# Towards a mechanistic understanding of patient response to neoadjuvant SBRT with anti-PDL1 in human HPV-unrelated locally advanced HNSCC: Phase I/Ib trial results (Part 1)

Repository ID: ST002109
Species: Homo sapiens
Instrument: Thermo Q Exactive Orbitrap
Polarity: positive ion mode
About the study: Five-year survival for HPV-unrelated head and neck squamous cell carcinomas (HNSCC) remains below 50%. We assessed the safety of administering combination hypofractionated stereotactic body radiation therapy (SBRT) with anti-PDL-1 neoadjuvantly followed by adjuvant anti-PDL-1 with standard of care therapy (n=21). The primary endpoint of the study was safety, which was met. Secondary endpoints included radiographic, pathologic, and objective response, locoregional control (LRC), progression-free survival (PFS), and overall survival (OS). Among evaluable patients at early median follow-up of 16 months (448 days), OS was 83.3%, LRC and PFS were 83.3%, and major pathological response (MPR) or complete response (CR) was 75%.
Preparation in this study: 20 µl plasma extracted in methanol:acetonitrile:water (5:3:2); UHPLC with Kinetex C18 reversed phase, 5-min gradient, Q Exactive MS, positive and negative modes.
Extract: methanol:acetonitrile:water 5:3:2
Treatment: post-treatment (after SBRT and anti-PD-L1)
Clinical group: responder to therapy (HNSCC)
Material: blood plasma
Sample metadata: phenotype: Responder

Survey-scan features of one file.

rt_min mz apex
1.88 100.051 4.5e4
1.88 142.086 4.2e4
1.88 122.060 3.6e4
1.89 103.051 1.1e5
1.89 99.056 8.7e4
1.89 198.149 8.1e4
1.89 156.991 8.0e4
1.89 196.154 6.7e4
1.89 271.226 6.6e4
1.89 114.559 5.7e4
1.89 127.075 5.6e4
1.89 85.029 4.7e4
1.89 209.154 4.5e4
1.89 153.066 3.0e4
1.89 176.071 2.6e5
1.89 582.206 2.5e5
1.89 111.021 2.2e5
1.89 223.988 1.8e5
1.89 81.045 1.7e5
1.89 69.046 1.5e5
1.89 630.192 1.5e5
1.89 656.225 1.5e5
1.89 556.173 1.4e5
1.89 332.206 1.3e5
1.89 508.188 1.3e5
1.89 115.039 1.3e5
1.89 464.130 1.2e5
1.89 85.068 1.2e5
1.89 224.063 1.2e5
1.89 585.270 1.1e5
1.89 89.060 1.1e5
1.89 394.222 1.1e5
1.89 548.371 1.1e5
1.89 130.065 1.0e5
1.89 149.045 9.8e4
1.89 380.256 9.4e4
1.89 478.292 9.1e4
1.89 167.107 8.6e4
1.89 309.227 8.1e4
1.89 358.258 7.9e4
1.89 302.232 7.4e4
1.89 209.117 7.3e4
1.89 658.224 7.0e4
1.89 269.211 7.0e4
1.89 197.117 6.7e4
1.89 143.081 6.4e4
1.89 195.138 6.0e4
1.89 185.115 5.6e4
1.89 186.076 4.7e4
1.89 538.149 4.6e4
1.89 593.157 4.3e4
1.89 481.157 4.0e4
1.90 508.376 1.4e5
1.90 95.061 1.0e5
1.90 537.148 8.0e4
1.90 446.120 7.4e4
1.90 117.066 7.4e4
1.90 212.201 7.2e4
1.90 135.080 6.1e4
1.90 115.077 5.9e4
1.90 87.045 5.3e4
1.90 183.138 5.2e4
1.90 140.071 4.3e4
1.90 107.071 1.2e5
1.90 142.123 8.5e4
1.90 516.306 7.3e4
1.90 207.159 5.7e4
1.90 299.079 4.5e4
1.90 391.284 3.2e4
1.91 841.340 8.5e4
1.91 230.175 8.4e4
1.91 212.164 8.2e4
1.91 225.060 7.0e4
1.91 219.174 5.5e4
1.91 181.122 4.0e4
1.91 205.086 3.6e4
1.91 75.101 2.0e5
1.91 83.041 1.4e5
1.91 140.011 1.3e5
1.91 519.138 9.0e4
1.91 511.358 8.8e4
1.91 73.048 7.9e4
1.91 149.060 7.5e4
1.91 236.149 6.8e4
1.91 125.082 5.2e4
1.91 466.329 4.5e4
1.91 207.174 4.5e4
1.91 142.050 4.0e4
1.91 87.081 3.5e4
1.92 790.558 8.9e4
1.92 211.169 5.6e4
1.92 369.351 4.5e4
1.92 704.210 3.8e4
1.92 225.138 3.4e4
1.92 382.271 6.9e4
1.92 809.649 3.7e4
1.93 98.985 1.5e5
1.93 155.047 1.3e5
1.93 363.216 1.1e5
1.93 127.016 7.3e4
1.93 328.248 7.3e4
1.93 166.026 6.3e4
1.93 82.639 1.6e5
1.93 83.487 1.5e5
1.93 226.216 1.1e5
1.93 213.148 5.5e4
1.93 799.666 4.8e4
1.93 280.162 4.1e4
1.93 112.040 4.0e4
1.93 83.075 3.7e4
1.93 151.061 3.3e4
1.93 172.206 2.7e4
1.94 102.067 2.6e5
1.94 129.127 5.4e4
1.94 745.556 4.7e4
1.94 241.216 3.9e4
1.94 122.071 3.3e4
1.94 557.173 3.3e4
1.94 185.081 3.2e4
1.94 757.619 3.0e4
1.95 504.308 1.3e5
1.95 216.196 8.5e4
1.95 297.242 5.9e4
1.95 330.227 5.4e4
1.95 754.536 5.4e4
1.95 340.248 5.2e4
1.95 269.201 5.1e4
1.95 503.295 4.9e4
1.95 119.086 4.7e4
1.95 174.128 3.4e4
1.95 174.012 3.3e4
1.95 594.157 3.1e4
1.95 139.075 2.9e4
1.95 813.683 2.0e5
1.95 759.634 1.4e5
1.95 468.308 1.4e5
1.95 83.081 1.3e5
1.95 200.164 9.4e4
1.95 171.076 9.0e4
1.95 193.122 5.9e4
1.95 805.552 5.7e4
1.95 773.651 4.5e4
1.95 102.075 4.4e4
1.95 229.143 4.2e4
1.95 572.370 4.2e4
1.95 725.555 3.7e4
1.95 773.586 3.7e4
1.95 94.547 3.5e4
1.95 140.071 3.4e4
1.96 811.667 2.0e5
1.96 785.650 1.9e5
1.96 343.787 1.0e5
1.96 478.330 9.2e4
1.96 787.663 6.9e4
1.96 123.117 6.3e4
1.96 768.551 5.8e4
1.96 812.612 5.6e4
1.96 315.264 5.1e4
1.96 747.571 5.1e4
1.96 141.127 4.9e4
1.96 299.258 4.8e4
1.96 298.082 4.6e4
1.96 622.408 4.3e4
1.96 815.692 3.9e4
1.96 137.065 3.7e4
1.96 143.107 3.6e4
1.96 142.086 3.6e4
1.96 775.567 3.2e4
1.96 245.211 3.0e4
1.96 717.588 4.8e4
1.96 251.127 4.3e4
1.96 790.617 4.1e4
1.97 690.562 1.5e5
1.97 82.638 9.6e4
1.97 171.138 8.1e4
1.97 770.565 7.6e4
1.97 217.104 7.3e4
1.97 566.320 7.1e4
1.97 352.291 5.4e4
1.97 281.247 5.4e4
1.97 94.066 4.8e4
1.97 330.263 4.8e4
1.97 386.289 4.4e4
1.97 322.077 4.2e4
1.97 256.263 4.1e4
1.97 199.133 3.7e4
1.97 296.146 3.7e4
1.97 279.231 3.0e4
1.97 167.070 2.9e4
1.98 214.180 2.8e5
1.98 570.354 2.5e5
1.98 480.344 2.3e5
1.98 181.086 2.3e5
1.98 480.308 2.1e5
1.98 542.322 1.9e5
1.98 482.360 1.9e5
1.98 343.285 1.8e5
1.98 508.339 1.7e5
1.98 766.572 1.7e5
1.98 502.292 1.6e5
1.98 240.232 1.5e5
1.98 125.000 1.5e5
1.98 729.589 1.5e5
1.98 146.980 1.4e5
1.98 255.206 1.3e5
1.98 812.670 1.3e5
1.98 301.284 1.3e5
1.98 800.614 1.3e5
1.98 151.112 1.3e5
1.98 342.277 1.2e5
1.98 744.553 1.2e5
1.98 804.550 1.1e5
1.98 730.538 1.1e5
1.98 534.295 1.0e5
1.98 85.068 1.0e5
1.98 746.566 1.0e5
1.98 227.200 1.0e5
1.98 329.269 1.0e5
1.98 133.101 9.9e4
1.98 814.686 9.7e4
1.98 772.583 9.6e4
1.98 83.486 9.0e4
1.98 232.190 8.8e4
1.98 302.214 8.2e4
1.98 227.164 7.8e4
1.98 746.603 7.7e4
1.98 818.588 7.2e4
1.98 706.536 7.0e4
1.98 295.226 6.5e4
1.98 834.597 6.2e4
1.98 796.582 5.9e4
1.98 209.153 5.8e4
1.98 197.153 5.6e4
1.98 120.081 4.8e4
1.98 727.573 4.5e4
1.98 215.164 4.4e4
1.98 237.872 4.3e4
1.98 336.277 4.1e4
1.98 351.283 4.0e4
1.98 813.618 3.9e4
1.98 318.300 3.8e4
1.98 755.538 3.8e4
1.98 272.258 3.7e4
1.98 253.216 3.7e4
1.98 357.245 3.5e4
1.98 338.341 3.3e4
1.98 195.101 3.1e4
1.98 112.051 3.0e4
1.98 100.113 2.8e4
1.98 490.198 2.6e4
1.98 237.878 2.5e4
1.98 105.043 1.8e5
1.98 277.128 8.3e4
1.98 832.583 8.3e4
1.98 89.069 5.2e4
1.98 203.091 5.2e4
1.98 800.578 4.4e4
1.98 197.165 4.1e4
1.98 167.143 3.2e4
1.98 458.347 3.1e4
1.99 99.081 4.1e4
2.00 356.279 3.6e4
2.01 194.525 2.3e4
2.01 247.096 2.1e4
2.01 98.061 2.0e4
2.01 95.086 2.2e4
2.01 304.299 1.7e4
2.01 667.176 1.4e4
2.02 104.107 2.8e5
2.02 344.279 1.7e5
2.02 230.248 1.7e5
2.02 368.279 1.1e5
2.02 85.068 7.6e4
2.02 242.284 3.5e4
2.02 214.253 2.8e4
2.02 478.323 2.8e4
2.02 720.588 2.6e4
2.02 797.586 2.5e4
2.02 299.110 2.4e4
2.02 281.165 1.7e4
2.02 83.087 1.6e4
2.02 204.086 1.5e4
2.02 482.324 1.8e5
2.02 254.247 1.5e5
2.02 454.292 1.2e5
2.02 526.293 1.0e5
2.02 322.186 8.5e4
2.02 331.247 7.3e4
2.02 163.075 6.0e4
2.02 228.268 4.2e4
2.02 246.152 3.6e4
2.02 747.607 3.4e4
2.02 771.571 3.1e4
2.02 423.288 3.0e4
2.02 720.552 2.6e4
2.02 794.603 2.5e4
2.02 181.158 2.4e4
2.02 239.127 2.3e4
2.02 757.620 2.3e4
2.02 820.584 2.1e4
2.02 755.539 2.0e4
2.02 213.185 2.0e4
2.02 446.119 1.9e4
2.02 732.604 1.9e4
2.02 354.318 1.9e4
2.02 795.569 1.8e4
2.02 124.076 1.7e4
2.03 717.589 2.3e4
2.04 229.199 1.2e5
2.04 191.164 8.9e4
2.04 225.060 7.6e4
2.04 163.112 6.5e4
2.04 85.068 6.2e4
2.04 83.042 5.5e4
2.04 394.295 2.6e4
2.04 136.022 2.2e4
2.04 814.628 2.1e4
2.04 341.250 1.5e4
2.04 248.059 1.3e4
2.05 830.565 2.2e4
2.05 793.591 1.8e4
2.05 744.587 1.6e4
2.05 370.295 2.7e5
2.05 269.258 1.8e5
2.05 224.062 1.2e5
2.05 264.090 8.0e4
2.05 273.253 7.4e4
2.05 268.263 6.6e4
2.05 450.321 6.3e4
2.05 233.111 5.2e4
2.05 213.146 4.9e4
2.05 229.180 4.8e4
2.05 432.310 4.8e4
2.05 109.065 4.3e4
2.05 177.164 4.3e4
2.05 250.177 4.0e4
2.05 193.159 4.0e4
2.05 165.070 3.6e4
2.05 240.195 3.2e4
2.05 195.174 3.0e4
2.05 175.148 2.7e4
2.05 207.032 2.4e4
2.05 135.117 2.1e4
2.05 740.521 1.9e4
2.05 152.062 1.7e4
2.05 277.201 1.5e4
2.05 414.300 1.5e4
2.05 351.283 1.5e4
2.05 802.623 1.4e4
2.05 387.180 1.4e4
2.05 327.271 1.2e4
2.05 368.425 1.2e4
2.05 115.076 1.2e4
2.05 141.091 1.1e4
2.05 127.112 1.1e4
2.07 279.093 1.7e5
2.07 251.127 4.0e4
2.07 302.305 2.5e4
2.07 118.032 6.7e3
2.07 192.138 3.5e4
2.07 224.067 2.7e4
2.07 451.324 2.0e4
2.07 255.206 1.7e4
2.07 209.117 1.7e4
2.07 169.092 1.4e4
2.07 225.148 1.3e4
2.07 153.138 1.0e4
2.07 139.988 7.0e3
2.07 381.329 6.6e3
2.08 270.315 2.6e4
2.08 122.925 1.8e4
2.08 151.075 1.4e4
2.08 233.078 1.3e4
2.08 103.131 1.2e4
2.08 81.018 1.2e4
2.08 112.896 9.5e3
2.09 83.041 2.6e4
2.10 421.317 9.7e4
2.10 393.285 9.5e4
2.10 376.259 8.0e4
2.10 387.192 5.3e4
2.10 327.008 5.0e4
2.10 329.005 4.5e4
2.10 305.222 3.9e4
2.10 283.238 2.9e4
2.10 156.042 2.4e4
2.10 820.582 1.7e4
2.10 329.316 1.5e4
2.10 129.139 1.5e4
2.10 242.211 1.2e4
2.10 246.134 1.2e4
2.10 798.596 1.2e4
2.10 535.298 1.1e4
2.10 240.180 7.6e3
2.10 119.090 7.6e3
2.10 778.534 7.4e3
2.10 793.556 7.3e3
2.10 797.621 5.9e3
2.11 460.269 1.1e5
2.11 146.117 5.2e4
